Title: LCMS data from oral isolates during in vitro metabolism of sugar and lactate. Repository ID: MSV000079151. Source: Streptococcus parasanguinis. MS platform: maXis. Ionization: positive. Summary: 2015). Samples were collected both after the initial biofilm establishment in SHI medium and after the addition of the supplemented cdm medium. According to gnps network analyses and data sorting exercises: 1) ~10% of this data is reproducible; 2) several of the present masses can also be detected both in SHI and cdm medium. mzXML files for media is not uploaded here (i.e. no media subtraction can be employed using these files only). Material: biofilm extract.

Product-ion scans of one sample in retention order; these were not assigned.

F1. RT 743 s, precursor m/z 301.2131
mz 301.2108 abund 100.0 / mz 258.2473 abund 16.1 / mz 257.2466 abund 12.8 / mz 183.1162 abund 10.6 / mz 195.1684 abund 10.1 / mz 154.0837 abund 9.9 / mz 240.2457 abund 8.3 / mz 260.2567 abund 8.1 / mz 194.1301 abund 8.0 / mz 123.1145 abund 7.3 / mz 258.2891 abund 6.7 / mz 283.1725 abund 6.6 / mz 283.1189 abund 6.4 / mz 261.1853 abund 6.3 / mz 276.2589 abund 5.8 / mz 147.0061 abund 5.7 / mz 260.0255 abund 5.0 / mz 299.1589 abund 4.7

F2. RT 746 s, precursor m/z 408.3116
mz 184.0713 abund 100.0 / mz 264.2722 abund 81.2 / mz 135.0044 abund 41.2 / mz 138.0499 abund 32.9 / mz 192.1020 abund 32.9 / mz 150.0885 abund 31.2 / mz 270.9745 abund 31.2 / mz 185.0739 abund 29.4 / mz 342.2812 abund 29.0 / mz 236.1649 abund 28.1 / mz 343.2318 abund 26.3 / mz 186.0715 abund 25.0 / mz 364.2962 abund 24.6 / mz 191.1387 abund 24.1 / mz 192.1372 abund 23.2 / mz 282.2742 abund 23.2 / mz 406.0938 abund 23.2 / mz 344.1985 abund 22.8 / mz 221.1771 abund 22.4 / mz 266.1692 abund 22.4 / mz 267.1799 abund 22.4 / mz 164.1041 abund 21.9 / mz 124.9986 abund 21.5 / mz 265.2741 abund 21.5 / mz 178.1187 abund 21.1 / mz 313.2058 abund 20.2 / mz 362.3009 abund 20.2 / mz 398.3428 abund 20.2 / mz 357.3104 abund 19.7 / mz 370.2727 abund 19.7 / mz 203.1813 abund 19.3 / mz 279.0981 abund 19.3 / mz 341.1592 abund 19.3 / mz 343.0586 abund 18.0 / mz 219.2069 abund 17.5 / mz 222.1738 abund 16.2

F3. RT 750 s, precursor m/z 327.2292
mz 327.2257 abund 100.0 / mz 266.2677 abund 9.3 / mz 247.2440 abund 8.2 / mz 287.2291 abund 7.8 / mz 311.3103 abund 7.7 / mz 107.0810 abund 7.3 / mz 325.2057 abund 7.1 / mz 266.0840 abund 6.4 / mz 248.2495 abund 6.3 / mz 107.0975 abund 6.0 / mz 149.1299 abund 6.0 / mz 268.2603 abund 6.0 / mz 285.2829 abund 5.9 / mz 286.3143 abund 5.9 / mz 284.2930 abund 5.8 / mz 311.2822 abund 5.7 / mz 209.1851 abund 5.5 / mz 278.0784 abund 5.5 / mz 284.2633 abund 5.4 / mz 259.0889 abund 5.3 / mz 312.1571 abund 4.7 / mz 249.2633 abund 4.5 / mz 258.8203 abund 4.4

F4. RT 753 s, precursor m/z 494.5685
mz 494.5626 abund 100.0 / mz 242.2841 abund 7.8 / mz 270.3109 abund 6.5 / mz 184.0760 abund 5.7 / mz 171.1248 abund 5.1 / mz 185.8787 abund 5.0 / mz 227.1566 abund 4.9 / mz 132.0897 abund 4.8 / mz 437.3325 abund 4.5 / mz 135.0036 abund 4.3 / mz 280.1162 abund 4.3 / mz 433.3130 abund 4.2 / mz 224.8827 abund 4.2 / mz 330.9513 abund 4.2 / mz 452.3632 abund 4.1 / mz 184.8897 abund 3.8 / mz 222.1632 abund 3.8 / mz 343.2869 abund 3.7 / mz 451.2295 abund 3.7 / mz 135.1146 abund 3.6 / mz 492.2358 abund 3.6 / mz 491.4458 abund 3.5 / mz 149.1274 abund 3.4 / mz 403.1911 abund 3.4 / mz 492.3590 abund 3.4 / mz 492.5493 abund 3.4 / mz 339.2208 abund 3.3 / mz 453.1805 abund 3.3 / mz 467.8329 abund 3.3 / mz 264.2722 abund 3.2 / mz 492.4474 abund 3.2 / mz 449.3123 abund 3.1 / mz 381.2748 abund 3.1 / mz 487.2678 abund 3.0 / mz 398.9783 abund 2.9 / mz 325.1193 abund 2.8

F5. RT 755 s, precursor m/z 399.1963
mz 172.1151 abund 100.0 / mz 116.0536 abund 20.5 / mz 173.1178 abund 17.2 / mz 399.1922 abund 10.3

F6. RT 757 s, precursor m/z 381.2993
mz 381.2955 abund 100.0 / mz 172.1147 abund 11.2 / mz 379.2917 abund 8.8 / mz 260.1344 abund 8.3 / mz 372.2857 abund 8.0 / mz 339.1828 abund 7.9 / mz 338.3271 abund 7.7 / mz 185.0169 abund 7.3 / mz 91.0512 abund 7.2 / mz 129.0289 abund 7.2 / mz 144.9981 abund 7.0 / mz 243.9285 abund 6.9 / mz 242.0609 abund 6.8 / mz 341.1736 abund 6.8 / mz 173.1196 abund 6.6 / mz 304.2539 abund 6.6 / mz 189.0313 abund 6.5 / mz 167.9943 abund 6.3 / mz 169.0070 abund 5.9 / mz 174.1219 abund 5.8 / mz 281.1030 abund 5.5 / mz 162.1215 abund 4.8 / mz 197.0608 abund 4.8 / mz 252.9782 abund 4.7 / mz 300.2404 abund 4.7 / mz 177.1624 abund 3.7 / mz 333.2688 abund 3.6 / mz 377.9170 abund 3.2

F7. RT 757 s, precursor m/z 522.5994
mz 522.5952 abund 100.0 / mz 150.1264 abund 10.1 / mz 520.4944 abund 10.1 / mz 145.0124 abund 6.7 / mz 371.2458 abund 6.6 / mz 270.3186 abund 5.6 / mz 184.0733 abund 5.4 / mz 184.8951 abund 5.1 / mz 372.8504 abund 5.0 / mz 296.3256 abund 4.6 / mz 380.2458 abund 4.6 / mz 389.7639 abund 4.6 / mz 465.3482 abund 4.6 / mz 426.3155 abund 4.5 / mz 218.0297 abund 4.4 / mz 369.7097 abund 4.4 / mz 381.1855 abund 4.4 / mz 225.0618 abund 4.3 / mz 389.2592 abund 4.3 / mz 483.1121 abund 4.3 / mz 485.3719 abund 4.3 / mz 281.1264 abund 4.2 / mz 511.1757 abund 4.2 / mz 229.0201 abund 4.1 / mz 241.1669 abund 4.1 / mz 520.5807 abund 4.1 / mz 351.2791 abund 4.0 / mz 520.4678 abund 4.0 / mz 333.9013 abund 3.9 / mz 360.1598 abund 3.9 / mz 463.1356 abund 3.9 / mz 367.1771 abund 3.9 / mz 462.3222 abund 3.9 / mz 382.2975 abund 3.8 / mz 122.0634 abund 3.7 / mz 481.3509 abund 3.7

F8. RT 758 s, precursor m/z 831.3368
mz 439.1334 abund 100.0 / mz 441.1305 abund 58.5 / mz 172.1158 abund 36.0 / mz 440.1349 abund 23.5 / mz 116.0520 abund 13.2 / mz 442.1324 abund 9.9 / mz 184.0718 abund 9.1 / mz 382.0653 abund 7.8 / mz 415.1852 abund 5.7 / mz 652.6020 abund 5.2 / mz 140.1442 abund 4.7 / mz 285.0298 abund 4.2

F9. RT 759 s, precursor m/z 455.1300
mz 415.1869 abund 100.0 / mz 172.1147 abund 31.9 / mz 416.1877 abund 31.7 / mz 116.0508 abund 24.8 / mz 452.5139 abund 22.8 / mz 395.1577 abund 22.3 / mz 413.2447 abund 21.4 / mz 156.1443 abund 20.9 / mz 455.1304 abund 18.9 / mz 453.5193 abund 18.4 / mz 417.1944 abund 16.9 / mz 397.1599 abund 15.0 / mz 453.2993 abund 14.7 / mz 452.4318 abund 14.3 / mz 453.3883 abund 13.7 / mz 420.3375 abund 12.5 / mz 437.3577 abund 11.6 / mz 237.9727 abund 11.3 / mz 435.8108 abund 11.0 / mz 224.2029 abund 10.3 / mz 262.0766 abund 10.1 / mz 415.2567 abund 9.9 / mz 128.1398 abund 9.8 / mz 439.3744 abund 9.8 / mz 352.1231 abund 9.6 / mz 184.0707 abund 9.1 / mz 220.0445 abund 9.1 / mz 339.2063 abund 8.9 / mz 389.8250 abund 8.9 / mz 167.9970 abund 8.8 / mz 393.1050 abund 8.8 / mz 222.0476 abund 8.6 / mz 310.2717 abund 8.6 / mz 363.1840 abund 8.6 / mz 435.2252 abund 8.6 / mz 409.3407 abund 8.3

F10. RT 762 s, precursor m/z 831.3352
mz 184.0731 abund 100.0 / mz 439.1348 abund 99.8 / mz 172.1175 abund 75.6 / mz 447.3529 abund 72.6 / mz 441.1278 abund 59.9 / mz 440.1365 abund 33.6 / mz 652.5917 abund 30.3 / mz 827.6993 abund 27.4 / mz 828.6992 abund 25.3 / mz 116.0510 abund 25.0 / mz 667.4880 abund 24.1 / mz 542.4958 abund 23.1 / mz 448.3510 abund 22.2 / mz 829.7203 abund 22.0 / mz 442.1226 abund 19.3 / mz 649.5241 abund 18.4 / mz 285.0208 abund 17.4 / mz 828.5951 abund 17.4 / mz 728.8155 abund 17.2 / mz 96.0928 abund 16.7 / mz 443.1287 abund 16.0 / mz 828.6409 abund 15.5 / mz 398.0927 abund 14.6 / mz 140.1435 abund 14.3 / mz 146.9819 abund 14.3 / mz 268.0256 abund 14.3 / mz 793.5325 abund 14.3 / mz 471.1019 abund 14.1 / mz 309.9774 abund 13.8 / mz 190.9186 abund 13.6 / mz 438.2156 abund 13.6 / mz 666.5146 abund 13.1 / mz 405.3559 abund 12.9 / mz 442.8773 abund 12.9 / mz 466.1818 abund 12.6 / mz 772.5029 abund 12.6

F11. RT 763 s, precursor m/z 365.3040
mz 365.3002 abund 100.0 / mz 147.1157 abund 6.5 / mz 95.0819 abund 6.4 / mz 119.0871 abund 6.3 / mz 118.0707 abund 6.2 / mz 247.2408 abund 6.1 / mz 327.3051 abund 6.1 / mz 205.1946 abund 5.9 / mz 226.9484 abund 5.9 / mz 91.0551 abund 5.6 / mz 107.0831 abund 5.6 / mz 302.2857 abund 5.6 / mz 109.1005 abund 5.5 / mz 149.0255 abund 5.4 / mz 191.1800 abund 5.4 / mz 259.2432 abund 5.4 / mz 287.2697 abund 5.4 / mz 160.1184 abund 5.3 / mz 194.1995 abund 5.3 / mz 145.1103 abund 5.1 / mz 219.2129 abund 5.1 / mz 301.2831 abund 5.1 / mz 161.1324 abund 5.0 / mz 363.2563 abund 5.0 / mz 125.1345 abund 4.8 / mz 130.0779 abund 4.7 / mz 306.2710 abund 4.6 / mz 173.1329 abund 4.5 / mz 241.1997 abund 4.5 / mz 274.2553 abund 4.2 / mz 131.0876 abund 4.0 / mz 199.1478 abund 3.9 / mz 93.0677 abund 3.6 / mz 157.0993 abund 3.6 / mz 363.3474 abund 3.6 / mz 133.1027 abund 3.0

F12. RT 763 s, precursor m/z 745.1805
mz 184.0740 abund 100.0 / mz 745.1726 abund 55.7 / mz 421.3455 abund 34.4 / mz 415.1937 abund 16.7 / mz 742.5778 abund 16.3 / mz 504.1989 abund 15.8 / mz 147.1124 abund 15.6 / mz 601.5305 abund 15.6 / mz 302.1197 abund 14.7 / mz 602.5151 abund 14.5 / mz 135.0014 abund 14.0 / mz 546.4752 abund 13.8 / mz 472.8877 abund 13.3 / mz 150.1281 abund 12.4 / mz 173.0753 abund 12.4 / mz 574.8649 abund 12.4 / mz 542.3702 abund 12.2 / mz 559.4757 abund 12.2 / mz 157.1282 abund 11.9 / mz 693.4307 abund 11.9 / mz 710.5091 abund 11.9 / mz 725.7565 abund 11.9 / mz 436.3015 abund 11.7 / mz 499.3798 abund 11.7 / mz 603.5687 abund 11.5 / mz 291.2230 abund 11.2 / mz 354.3373 abund 11.2 / mz 337.9286 abund 11.0 / mz 610.8970 abund 11.0 / mz 704.5801 abund 11.0 / mz 666.5703 abund 10.8 / mz 336.9183 abund 10.6 / mz 542.4722 abund 10.6 / mz 606.5782 abund 10.6 / mz 350.2359 abund 10.3 / mz 366.3085 abund 10.3

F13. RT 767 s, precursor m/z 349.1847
mz 184.0732 abund 100.0 / mz 264.2697 abund 79.2 / mz 349.1844 abund 44.9 / mz 256.2682 abund 15.1 / mz 125.0003 abund 13.9 / mz 239.2361 abund 9.1 / mz 196.0062 abund 8.1 / mz 194.1965 abund 7.4 / mz 97.0648 abund 7.1 / mz 121.0956 abund 7.1 / mz 166.0633 abund 7.1 / mz 312.2237 abund 6.6 / mz 232.1328 abund 6.2 / mz 247.2438 abund 6.2 / mz 334.1632 abund 6.0 / mz 222.2211 abund 5.5 / mz 265.2671 abund 5.5 / mz 347.1770 abund 4.4 / mz 126.0197 abund 4.1

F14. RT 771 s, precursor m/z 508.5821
mz 508.5822 abund 100.0 / mz 506.4646 abund 16.6 / mz 288.9993 abund 14.5 / mz 156.1344 abund 13.0 / mz 217.9213 abund 12.8 / mz 286.2115 abund 12.2 / mz 496.3616 abund 12.0 / mz 174.1478 abund 11.6 / mz 250.0685 abund 11.6 / mz 415.8940 abund 11.6 / mz 469.1380 abund 11.4 / mz 285.0242 abund 11.0 / mz 321.2165 abund 11.0 / mz 357.1488 abund 11.0 / mz 445.3100 abund 11.0 / mz 506.3310 abund 11.0 / mz 447.3660 abund 10.8 / mz 439.3497 abund 10.6 / mz 169.1004 abund 10.1 / mz 256.2558 abund 10.1 / mz 505.4331 abund 9.7 / mz 383.3260 abund 9.5 / mz 254.2844 abund 8.7 / mz 466.3453 abund 8.7 / mz 505.2631 abund 8.5 / mz 323.1562 abund 8.1 / mz 451.5134 abund 8.1 / mz 471.1129 abund 8.1 / mz 406.0780 abund 7.9 / mz 507.0093 abund 7.9 / mz 294.0968 abund 7.7 / mz 506.8480 abund 7.7 / mz 333.1857 abund 7.5 / mz 465.1985 abund 7.5 / mz 469.9883 abund 7.5

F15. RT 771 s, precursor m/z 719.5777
mz 184.0733 abund 100.0 / mz 719.5765 abund 37.5 / mz 577.5538 abund 37.3 / mz 363.2791 abund 29.7 / mz 226.9539 abund 24.0 / mz 465.3415 abund 20.4 / mz 575.4758 abund 19.0 / mz 111.1199 abund 18.5 / mz 717.5909 abund 18.1 / mz 717.6940 abund 16.5 / mz 576.5410 abund 16.0 / mz 328.3537 abund 15.3 / mz 402.8600 abund 14.4 / mz 575.5203 abund 14.2 / mz 125.0032 abund 14.0 / mz 520.1061 abund 13.7 / mz 652.3881 abund 13.7 / mz 717.2196 abund 13.7 / mz 185.0742 abund 13.0 / mz 717.8593 abund 13.0 / mz 270.9857 abund 12.6 / mz 359.2732 abund 12.4 / mz 419.2858 abund 12.4 / mz 365.1307 abund 12.1 / mz 715.5311 abund 12.1 / mz 195.1520 abund 11.9 / mz 220.0831 abund 11.9 / mz 378.3397 abund 11.9 / mz 522.5905 abund 11.7 / mz 585.2756 abund 11.7 / mz 651.8444 abund 11.7 / mz 252.8836 abund 11.4 / mz 641.4445 abund 11.4 / mz 716.9454 abund 11.4 / mz 717.4668 abund 11.4 / mz 577.4110 abund 11.2

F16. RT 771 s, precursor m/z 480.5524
mz 480.5472 abund 100.0 / mz 477.3365 abund 26.6 / mz 439.1323 abund 26.0 / mz 478.4370 abund 20.1 / mz 440.1462 abund 15.8 / mz 228.2275 abund 14.2 / mz 464.5062 abund 14.2 / mz 128.9523 abund 14.0 / mz 148.9332 abund 13.8 / mz 442.1334 abund 13.8 / mz 256.3036 abund 13.5 / mz 172.1141 abund 13.1 / mz 303.2103 abund 12.9 / mz 105.0744 abund 12.4 / mz 265.2764 abund 11.3 / mz 360.2169 abund 11.3 / mz 252.8804 abund 11.1 / mz 217.1933 abund 10.8 / mz 368.3568 abund 10.8 / mz 441.1436 abund 10.8 / mz 413.2988 abund 10.6 / mz 422.3681 abund 10.6 / mz 184.0736 abund 10.2 / mz 292.1849 abund 9.9 / mz 478.1998 abund 9.9 / mz 439.2997 abund 9.7 / mz 295.0153 abund 9.5 / mz 436.3431 abund 9.0 / mz 461.3690 abund 9.0 / mz 342.2483 abund 8.8 / mz 479.0314 abund 8.8 / mz 462.3827 abund 8.6 / mz 438.3783 abund 7.9 / mz 457.2616 abund 7.7

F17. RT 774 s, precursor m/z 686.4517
mz 686.4476 abund 100.0 / mz 226.9500 abund 10.2 / mz 184.0755 abund 9.6 / mz 165.1716 abund 9.3 / mz 684.4252 abund 8.8 / mz 350.2471 abund 8.1 / mz 158.9646 abund 7.9 / mz 243.1617 abund 7.9 / mz 642.4025 abund 7.9 / mz 683.4524 abund 7.5 / mz 133.0890 abund 7.4 / mz 200.9513 abund 7.4 / mz 334.3018 abund 7.4 / mz 435.0511 abund 7.3 / mz 684.6451 abund 7.1 / mz 401.9338 abund 7.0 / mz 220.0801 abund 6.9 / mz 149.1300 abund 6.8 / mz 262.9283 abund 6.8 / mz 422.8795 abund 6.5 / mz 216.9206 abund 6.4 / mz 381.1277 abund 6.1 / mz 391.2333 abund 6.1 / mz 378.3393 abund 6.0 / mz 270.9694 abund 5.9 / mz 584.9097 abund 5.8 / mz 666.3956 abund 5.6 / mz 416.8767 abund 5.5 / mz 581.4542 abund 5.5 / mz 647.5073 abund 5.5 / mz 652.4796 abund 5.5 / mz 666.7347 abund 5.5 / mz 362.9188 abund 5.4 / mz 656.1500 abund 5.4

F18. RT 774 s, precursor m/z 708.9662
mz 184.0728 abund 100.0 / mz 705.5837 abund 56.3 / mz 706.5804 abund 42.9 / mz 185.0777 abund 39.1 / mz 708.9596 abund 29.0 / mz 186.0757 abund 23.1 / mz 217.1024 abund 8.9 / mz 644.0156 abund 8.7 / mz 361.2790 abund 8.3 / mz 155.1810 abund 8.0 / mz 124.9999 abund 7.9 / mz 151.1295 abund 7.6 / mz 459.2597 abund 7.4 / mz 637.8206 abund 7.4 / mz 706.4747 abund 7.4 / mz 598.9609 abund 7.3 / mz 706.4364 abund 7.3 / mz 705.4680 abund 7.2 / mz 706.8906 abund 7.2 / mz 104.1026 abund 7.1 / mz 667.4800 abund 7.1 / mz 681.1335 abund 7.1 / mz 266.2627 abund 6.9 / mz 345.1076 abund 6.7 / mz 349.9343 abund 6.7 / mz 437.1916 abund 6.7 / mz 650.4478 abund 6.4 / mz 226.9521 abund 6.2 / mz 652.4186 abund 6.2 / mz 704.5762 abund 6.2 / mz 282.8947 abund 6.1 / mz 265.2829 abund 5.9 / mz 352.1716 abund 5.9 / mz 390.2577 abund 5.9 / mz 439.3497 abund 5.9 / mz 706.2579 abund 5.8

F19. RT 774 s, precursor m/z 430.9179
mz 227.0768 abund 100.0 / mz 226.9519 abund 46.0 / mz 228.0781 abund 32.3 / mz 245.0863 abund 29.8 / mz 172.1151 abund 29.3 / mz 229.0746 abund 23.2 / mz 204.0845 abund 18.1 / mz 186.0771 abund 16.8 / mz 230.0818 abund 16.3 / mz 296.8949 abund 16.3 / mz 139.1347 abund 15.8 / mz 135.0014 abund 15.0 / mz 184.0709 abund 15.0 / mz 429.3050 abund 15.0 / mz 428.3484 abund 14.5 / mz 174.1058 abund 14.3 / mz 316.1184 abund 14.0 / mz 152.1294 abund 13.7 / mz 389.2833 abund 13.5 / mz 429.3452 abund 13.2 / mz 428.4596 abund 12.7 / mz 116.0533 abund 12.5 / mz 158.9621 abund 12.2 / mz 365.2961 abund 12.0 / mz 388.2669 abund 11.2 / mz 387.3577 abund 10.9 / mz 166.0872 abund 10.7 / mz 294.9401 abund 10.7 / mz 428.3108 abund 10.7 / mz 429.1973 abund 10.4 / mz 259.2303 abund 9.7 / mz 363.2829 abund 9.7 / mz 239.9233 abund 8.6 / mz 428.8881 abund 8.1 / mz 268.0974 abund 7.9 / mz 425.9791 abund 7.6

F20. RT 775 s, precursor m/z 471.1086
mz 471.1019 abund 100.0 / mz 172.1164 abund 51.0 / mz 431.1681 abund 50.0 / mz 135.0050 abund 16.1 / mz 432.1685 abund 16.1 / mz 395.1640 abund 14.0 / mz 299.2108 abund 13.9 / mz 116.0485 abund 13.2 / mz 288.0225 abund 12.8 / mz 433.1605 abund 12.5 / mz 227.0778 abund 12.2 / mz 118.0535 abund 11.5 / mz 468.5213 abund 11.0 / mz 152.1344 abund 10.8 / mz 445.3732 abund 10.8 / mz 173.0335 abund 10.5 / mz 317.2129 abund 10.3 / mz 173.0937 abund 10.1 / mz 145.0846 abund 10.0 / mz 204.0960 abund 9.6 / mz 457.3640 abund 9.3 / mz 200.9510 abund 9.0 / mz 313.1955 abund 9.0 / mz 155.0868 abund 8.8 / mz 287.0135 abund 8.8 / mz 147.1173 abund 8.6 / mz 128.1412 abund 8.4 / mz 198.9598 abund 7.6 / mz 286.0298 abund 7.4 / mz 228.0818 abund 7.3 / mz 465.3447 abund 7.3 / mz 467.4636 abund 7.3 / mz 469.3904 abund 7.1 / mz 212.1142 abund 6.9 / mz 290.7614 abund 6.8 / mz 433.2724 abund 6.8

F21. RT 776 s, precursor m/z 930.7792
mz 522.5966 abund 100.0 / mz 523.5978 abund 47.8 / mz 725.5536 abund 18.6 / mz 542.4962 abund 15.9 / mz 524.6064 abund 15.4 / mz 726.5587 abund 11.3 / mz 172.1156 abund 10.5 / mz 431.1619 abund 9.3 / mz 667.4914 abund 8.0 / mz 666.4805 abund 7.3 / mz 793.5510 abund 6.6 / mz 146.9780 abund 5.9 / mz 227.0776 abund 5.5 / mz 409.1818 abund 5.3 / mz 727.5449 abund 5.1 / mz 794.5414 abund 5.1 / mz 930.7715 abund 4.8 / mz 518.4012 abund 4.7 / mz 793.5355 abund 4.4 / mz 729.7835 abund 4.2 / mz 311.9254 abund 4.2 / mz 432.1877 abund 4.1 / mz 448.1453 abund 4.1

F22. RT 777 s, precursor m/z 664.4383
mz 664.4341 abund 100.0 / mz 150.1273 abund 14.5 / mz 661.4553 abund 13.9 / mz 357.3557 abund 9.6 / mz 662.3380 abund 9.2 / mz 662.8759 abund 9.2 / mz 632.8143 abund 8.5 / mz 660.6796 abund 8.4 / mz 375.2912 abund 8.1 / mz 354.2399 abund 8.0 / mz 661.3975 abund 7.4 / mz 130.0802 abund 7.2 / mz 662.6472 abund 7.0 / mz 662.7478 abund 7.0 / mz 120.9666 abund 6.8 / mz 128.9477 abund 6.8 / mz 271.9760 abund 6.5 / mz 312.2944 abund 6.4 / mz 378.2773 abund 6.4 / mz 597.4276 abund 6.4 / mz 624.9588 abund 6.4 / mz 661.5838 abund 6.4 / mz 662.4464 abund 6.4 / mz 217.1171 abund 6.2 / mz 462.8749 abund 6.1 / mz 525.8406 abund 6.1 / mz 527.4436 abund 6.1 / mz 204.1727 abund 5.9 / mz 300.2546 abund 5.9 / mz 332.1838 abund 5.9 / mz 566.5211 abund 5.9 / mz 279.2811 abund 5.8 / mz 657.4914 abund 5.8 / mz 661.6302 abund 5.7 / mz 237.0864 abund 5.5 / mz 621.3867 abund 5.4

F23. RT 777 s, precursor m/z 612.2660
mz 172.1156 abund 100.0 / mz 173.1108 abund 21.4 / mz 116.0499 abund 21.0 / mz 204.0846 abund 20.6 / mz 610.5052 abund 14.7 / mz 564.0181 abund 14.1 / mz 609.4883 abund 13.6 / mz 336.9269 abund 13.4 / mz 557.1732 abund 12.6 / mz 474.2866 abund 12.2 / mz 135.0015 abund 12.0 / mz 609.3851 abund 11.8 / mz 289.2463 abund 11.4 / mz 236.0576 abund 11.2 / mz 280.1998 abund 11.0 / mz 331.9408 abund 11.0 / mz 244.0438 abund 10.8 / mz 311.2823 abund 10.8 / mz 90.9754 abund 10.6 / mz 283.2602 abund 10.6 / mz 366.2438 abund 10.6 / mz 573.4962 abund 10.4 / mz 610.3829 abund 10.4 / mz 337.9249 abund 10.2 / mz 497.1408 abund 10.2 / mz 117.0544 abund 10.0 / mz 610.5472 abund 9.8 / mz 416.8645 abund 9.6 / mz 539.9952 abund 9.6 / mz 569.4855 abund 9.6 / mz 609.5803 abund 9.6 / mz 201.0932 abund 9.4 / mz 206.0995 abund 9.4 / mz 420.2806 abund 9.4 / mz 483.1696 abund 9.4 / mz 546.3123 abund 9.2

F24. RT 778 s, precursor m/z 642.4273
mz 642.4197 abund 100.0 / mz 283.2662 abund 7.0 / mz 640.3319 abund 6.5 / mz 184.0767 abund 5.6 / mz 610.4022 abund 5.6 / mz 150.1231 abund 5.4 / mz 311.3138 abund 5.4 / mz 585.0249 abund 5.4 / mz 371.8867 abund 5.2 / mz 455.3440 abund 5.1 / mz 494.5702 abund 5.1 / mz 639.5449 abund 5.1 / mz 200.9605 abund 5.0 / mz 226.1291 abund 4.9 / mz 275.2282 abund 4.8 / mz 285.2694 abund 4.8 / mz 340.1967 abund 4.8 / mz 347.3292 abund 4.8 / mz 599.4815 abund 4.7 / mz 337.2884 abund 4.7 / mz 513.3876 abund 4.7 / mz 503.3187 abund 4.6 / mz 640.5656 abund 4.6 / mz 430.8891 abund 4.5 / mz 639.9593 abund 4.5 / mz 312.2953 abund 4.3 / mz 437.8656 abund 4.3 / mz 506.8969 abund 4.3 / mz 601.5057 abund 4.3 / mz 620.8606 abund 4.3 / mz 158.9696 abund 4.2 / mz 336.2256 abund 4.2 / mz 268.2276 abund 4.0 / mz 598.4638 abund 4.0 / mz 639.3339 abund 4.0 / mz 639.3741 abund 4.0

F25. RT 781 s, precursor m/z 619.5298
mz 619.5262 abund 100.0 / mz 540.0021 abund 31.9 / mz 475.9890 abund 31.6 / mz 206.0069 abund 29.2 / mz 477.9881 abund 26.0 / mz 455.9928 abund 24.8 / mz 617.5828 abund 24.8 / mz 617.2941 abund 24.0 / mz 558.0248 abund 21.5 / mz 616.5709 abund 20.8 / mz 331.9507 abund 20.3 / mz 354.9481 abund 16.3 / mz 457.9845 abund 15.5 / mz 395.9635 abund 14.8 / mz 617.1700 abund 14.1 / mz 495.9868 abund 13.9 / mz 414.0573 abund 13.7 / mz 269.9318 abund 13.4 / mz 598.6929 abund 13.4 / mz 216.9382 abund 12.5 / mz 411.9704 abund 12.5 / mz 254.9331 abund 12.3 / mz 290.9232 abund 12.2 / mz 477.0003 abund 11.6 / mz 616.4510 abund 11.6 / mz 258.0077 abund 11.5 / mz 296.0621 abund 11.5 / mz 371.9713 abund 11.5 / mz 617.4976 abund 11.5 / mz 339.2993 abund 11.3 / mz 265.2698 abund 11.1 / mz 329.9571 abund 11.1 / mz 337.2650 abund 11.1 / mz 186.9631 abund 10.9 / mz 229.9519 abund 10.9 / mz 349.9541 abund 10.9

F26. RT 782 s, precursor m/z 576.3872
mz 576.3830 abund 100.0 / mz 574.4307 abund 10.1 / mz 574.5272 abund 8.6 / mz 573.5046 abund 8.3 / mz 573.5812 abund 7.3 / mz 424.7928 abund 7.1 / mz 559.5980 abund 6.8 / mz 367.3376 abund 6.7 / mz 137.1325 abund 6.1 / mz 135.0034 abund 5.6 / mz 439.2203 abund 5.6 / mz 116.0531 abund 5.5 / mz 531.3082 abund 5.5 / mz 557.3922 abund 5.5 / mz 172.1183 abund 5.3 / mz 433.8191 abund 5.2 / mz 574.8075 abund 5.2 / mz 217.9682 abund 4.9 / mz 227.1688 abund 4.8 / mz 336.3280 abund 4.8 / mz 506.4626 abund 4.8 / mz 502.3460 abund 4.7 / mz 270.2850 abund 4.6 / mz 221.1974 abund 4.3 / mz 226.1801 abund 4.3 / mz 177.1599 abund 4.2 / mz 244.1775 abund 4.2 / mz 345.3442 abund 4.2 / mz 384.3553 abund 4.2 / mz 569.7657 abund 4.2

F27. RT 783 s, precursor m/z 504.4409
mz 504.4387 abund 100.0 / mz 172.1156 abund 35.1 / mz 502.4341 abund 19.6 / mz 116.0523 abund 12.0 / mz 109.1025 abund 7.8 / mz 352.2686 abund 7.6 / mz 350.2580 abund 7.2 / mz 282.2723 abund 6.8 / mz 465.3247 abund 6.8 / mz 143.0921 abund 6.6 / mz 283.2763 abund 6.4 / mz 491.3316 abund 6.4 / mz 434.3000 abund 6.3 / mz 463.4016 abund 6.2 / mz 227.2186 abund 6.1 / mz 501.4171 abund 6.1 / mz 502.3282 abund 6.1 / mz 173.1177 abund 6.0 / mz 149.1202 abund 5.8 / mz 357.1788 abund 5.7 / mz 462.3826 abund 5.7 / mz 174.1110 abund 5.6 / mz 351.2645 abund 5.6 / mz 319.9941 abund 5.4 / mz 439.2954 abund 5.3 / mz 463.2945 abund 5.3 / mz 276.8849 abund 5.1 / mz 388.8406 abund 5.1 / mz 443.3508 abund 5.1 / mz 167.1392 abund 5.0 / mz 179.0856 abund 5.0 / mz 298.0241 abund 5.0 / mz 462.3483 abund 5.0 / mz 150.1305 abund 4.9 / mz 292.2155 abund 4.9 / mz 461.3710 abund 4.9

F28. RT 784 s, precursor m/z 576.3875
mz 576.3813 abund 100.0 / mz 537.3083 abund 30.0 / mz 151.1294 abund 27.6 / mz 574.5190 abund 27.6 / mz 573.5098 abund 24.9 / mz 538.3146 abund 21.5 / mz 293.1856 abund 16.0 / mz 150.1270 abund 14.6 / mz 538.3480 abund 14.1 / mz 506.6728 abund 13.9 / mz 573.3694 abund 13.5 / mz 163.1469 abund 12.9 / mz 495.3228 abund 12.7 / mz 433.3049 abund 11.8 / mz 161.1348 abund 11.6 / mz 533.5120 abund 11.6 / mz 503.4123 abund 11.4 / mz 556.4948 abund 11.4 / mz 320.1969 abund 11.2 / mz 336.3334 abund 11.2 / mz 435.2915 abund 11.2 / mz 515.4730 abund 11.2 / mz 560.6103 abund 11.0 / mz 573.5672 abund 11.0 / mz 136.1135 abund 10.8 / mz 387.2672 abund 10.8 / mz 448.3174 abund 10.5 / mz 180.1790 abund 10.3 / mz 289.1378 abund 10.3 / mz 523.4151 abund 10.3 / mz 574.8119 abund 10.3 / mz 498.3837 abund 10.1 / mz 539.4062 abund 10.1 / mz 347.1326 abund 9.9 / mz 507.2296 abund 9.9 / mz 123.1167 abund 9.7

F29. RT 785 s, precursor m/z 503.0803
mz 172.1150 abund 100.0 / mz 116.0529 abund 23.2 / mz 173.1182 abund 11.2 / mz 503.0770 abund 9.3 / mz 174.1094 abund 5.4 / mz 500.5175 abund 5.1 / mz 461.3387 abund 4.3

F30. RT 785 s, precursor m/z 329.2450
mz 285.2747 abund 100.0 / mz 257.0716 abund 96.9 / mz 261.1294 abund 82.8 / mz 286.3189 abund 81.3 / mz 139.1345 abund 78.1 / mz 135.0013 abund 73.5 / mz 230.2173 abund 68.7 / mz 283.2727 abund 65.6 / mz 286.2785 abund 65.6 / mz 201.0986 abund 62.5 / mz 287.2862 abund 59.4 / mz 327.1895 abund 57.8 / mz 295.8872 abund 54.7 / mz 186.2207 abund 50.0 / mz 313.9068 abund 50.0 / mz 304.2921 abund 48.4 / mz 327.2471 abund 48.4 / mz 287.3233 abund 46.9
